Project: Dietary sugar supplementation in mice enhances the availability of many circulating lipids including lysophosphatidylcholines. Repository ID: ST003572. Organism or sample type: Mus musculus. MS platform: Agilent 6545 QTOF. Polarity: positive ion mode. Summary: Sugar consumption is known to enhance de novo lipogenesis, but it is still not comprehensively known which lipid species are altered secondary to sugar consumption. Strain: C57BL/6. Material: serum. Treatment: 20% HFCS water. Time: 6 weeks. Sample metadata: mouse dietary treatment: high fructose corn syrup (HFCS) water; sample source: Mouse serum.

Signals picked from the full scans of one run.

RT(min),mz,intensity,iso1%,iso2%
1.26,485.4,5.8e3,29,8
1.26,384.8,5.7e3,13,-
1.26,385.3,2.7e3,-,-
1.28,162.1,1.3e4,8,-
1.28,973.3,4.8e3,39,15
1.29,990.4,5.9e3,35,14
1.29,205.1,5.4e3,-,-
1.29,1149.3,4.3e3,42,14
1.29,161.1,2.1e3,-,-
1.29,202.2,2.1e3,-,-
1.30,258.1,2.5e5,7,1
1.30,184.1,1.3e4,8,-
1.30,166.1,3.8e3,-,-
1.30,192.2,2.6e3,-,-
1.31,159.1,4.3e3,-,-
1.31,316.2,4.5e3,-,-
1.32,204.1,2.5e5,8,1
1.32,162.1,6.2e4,7,2
1.32,160.1,6.1e4,7,-
1.32,248.2,4.3e3,20,9
1.33,202.2,7.8e3,-,-
1.33,476.3,4.0e3,-,-
1.34,192.2,7.8e3,7,16
1.34,166.1,5.8e3,19,14
1.34,174.1,3.3e3,11,26
1.34,218.1,3.1e3,16,15
1.34,305.2,2.7e3,-,-
1.34,229.2,2.5e3,-,-
1.35,319.1,3.2e3,-,-
1.35,275.1,3.0e3,23,-
1.35,652.4,2.3e3,37,-
1.35,481.3,2.1e3,-,-
1.36,432.3,7.2e3,14,-
1.36,608.4,3.4e3,30,-
1.36,280.1,2.1e4,8,-
1.36,257.1,6.3e3,12,-
1.36,221.0,4.1e3,-,-
1.36,217.1,2.8e3,-,-
1.36,218.1,2.1e3,-,-
1.37,564.4,4.6e3,28,8
1.38,393.2,9.4e3,-,-
1.39,476.3,7.9e3,21,6
1.39,525.3,3.3e3,25,-
1.39,569.3,2.5e3,26,-
1.40,437.2,7.9e3,19,-
1.40,520.3,5.9e3,25,6
1.40,481.3,5.4e3,21,-
1.41,393.2,1.2e4,18,3
1.41,235.2,3.2e3,18,-
1.41,231.1,2.3e3,-,-
1.41,349.2,2.1e4,13,3
1.41,388.3,1.2e4,20,4
1.41,432.3,9.0e3,22,6
1.41,371.2,4.3e3,26,-
1.42,305.2,3.3e4,12,2
1.42,274.1,2.9e3,-,-
1.42,384.8,2.4e3,-,-
1.43,261.1,3.4e4,10,2
1.43,316.2,2.2e4,16,2
1.43,283.2,1.4e4,16,3
1.43,344.2,1.1e4,17,6
1.43,327.2,9.9e3,17,4
1.43,300.2,3.4e3,13,-
1.44,217.1,2.8e4,8,2
1.44,239.1,8.8e3,14,-
1.44,195.1,3.5e3,-,-
1.44,173.1,3.1e3,-,-
1.44,191.1,2.4e3,-,-
1.44,365.2,2.4e3,16,-
1.45,155.1,2.1e3,-,-
1.51,599.4,3.0e4,28,5
1.53,882.6,3.2e3,48,15
1.54,526.4,1.0e4,19,-
1.54,526.9,6.3e3,11,-
1.54,165.1,5.6e3,-,-
1.55,156.1,2.2e3,21,-
1.55,441.8,8.5e3,16,-
1.55,442.3,4.2e3,9,8
1.57,215.1,2.2e3,-,-
1.60,430.2,7.0e3,24,-
1.60,273.2,3.1e3,-,-
1.69,309.2,3.7e3,-,-
1.71,331.2,3.9e3,19,-
1.74,226.2,2.9e3,-,-
1.77,389.3,3.5e3,-,-
1.79,384.3,4.4e3,24,-
1.79,171.1,4.2e3,-,-
1.79,367.3,3.8e3,-,-
1.80,583.4,3.3e3,31,-
1.80,583.9,2.3e3,17,-
1.89,442.3,5.7e3,22,-
1.92,409.2,3.6e4,21,-
1.93,387.2,1.5e6,23,3
1.93,425.1,2.1e4,24,9
1.93,795.3,9.1e3,44,13
1.93,811.3,3.5e3,45,20
1.93,263.1,3.3e3,18,-
1.94,488.3,2.4e4,26,6
1.94,404.2,2.8e5,19,3
1.94,474.3,2.0e5,22,3
1.94,267.1,1.7e5,12,1
1.94,790.4,6.2e4,41,9
1.94,369.2,1.8e4,24,-
1.95,431.2,3.2e4,22,4
1.95,281.1,2.5e4,15,2
1.95,460.3,8.0e3,29,7
1.95,249.1,6.8e3,-,-
1.95,503.3,3.8e3,28,-
1.95,265.1,2.9e3,-,-
1.96,488.3,2.4e4,-,-
2.02,500.4,4.3e3,30,9
2.02,426.3,2.6e3,26,-
2.10,274.3,3.3e3,19,-
2.10,788.5,2.2e3,34,-
2.11,744.5,2.3e3,37,15
2.12,700.4,2.2e3,-,-
2.18,172.2,2.5e3,-,-
2.20,558.4,2.7e3,30,-
2.25,343.3,4.8e3,23,-
2.26,240.2,2.6e3,22,-
2.28,177.0,9.1e3,-,-
2.33,226.3,3.5e3,16,-
2.36,267.1,3.7e3,20,-
2.36,409.2,2.1e3,31,-
2.40,387.2,8.6e3,21,5
2.40,474.3,4.9e3,24,6
2.41,488.3,3.1e3,32,-
2.41,320.3,2.4e3,23,-
2.42,237.1,5.3e3,6,-
2.57,304.3,2.2e3,33,-
2.64,230.2,3.8e3,17,-
2.70,288.3,4.4e3,22,-
2.72,369.2,4.2e3,-,-
2.72,456.3,2.7e3,32,-
2.75,327.1,5.0e3,-,-
2.75,280.2,2.5e3,26,-
2.78,219.2,2.2e3,17,-
2.90,352.9,3.2e3,-,-
2.91,159.0,3.6e3,-,-
3.01,501.4,2.6e3,34,-
3.02,542.3,5.2e4,26,5
3.17,892.5,2.6e3,-,-
3.20,468.3,5.1e3,24,-
3.25,518.3,8.6e3,27,-
3.25,848.5,2.9e3,-,-
3.28,494.3,7.6e3,29,6
3.29,804.5,3.5e3,46,14
3.37,760.5,3.3e3,51,-
3.39,568.3,6.3e4,26,6
3.46,716.4,2.6e3,-,-
3.51,494.3,6.1e4,20,3
3.54,660.5,2.1e3,39,-
3.56,616.5,2.3e3,-,-
3.58,314.3,5.7e3,23,-
3.59,544.3,7.1e4,25,4
3.60,568.3,4.1e5,31,5
3.62,616.5,2.7e3,-,-
3.66,184.1,5.9e3,-,-
3.67,572.4,3.9e3,33,-
3.68,520.3,9.2e4,23,4
3.72,528.4,4.6e3,-,-
3.76,528.4,4.9e3,30,-
3.78,526.3,4.2e3,33,-
3.79,616.2,9.0e3,37,8
3.83,544.3,5.8e5,29,4
3.83,484.4,6.5e3,28,5
3.83,566.3,2.7e3,33,-
3.93,440.4,7.0e3,25,4
3.93,520.3,5.5e5,-,-
3.98,520.3,6.5e5,27,4
3.98,542.3,3.3e3,30,-
4.00,396.3,5.5e3,-,-
4.06,371.2,3.6e3,-,-
4.06,502.3,3.4e3,27,-
4.07,335.3,3.6e3,-,-
4.08,352.3,2.6e3,27,-
4.09,570.4,5.1e3,33,-
4.14,291.3,2.5e3,-,-
4.22,546.4,1.3e4,26,5
4.32,369.1,3.2e3,-,-
4.45,184.1,4.8e3,-,-
4.46,496.3,9.2e4,19,3
4.56,546.4,9.4e4,25,4
4.56,506.3,1.1e4,30,-
4.56,678.5,2.7e3,-,-
4.57,576.3,5.5e4,30,6
4.57,489.2,4.4e4,28,6
4.57,590.3,9.9e3,37,9
4.57,369.2,4.6e3,26,-
4.57,249.1,4.4e3,-,-
4.57,600.5,2.1e3,-,-
4.66,634.5,2.9e3,37,-
4.66,556.4,2.7e3,-,-
4.66,570.4,2.4e3,31,-
4.73,590.4,2.9e3,37,-
4.78,512.4,2.9e3,33,-
4.83,546.4,2.9e3,31,-
4.88,496.3,6.5e5,25,3
4.88,184.1,4.8e3,-,-
4.89,518.3,5.2e3,29,-
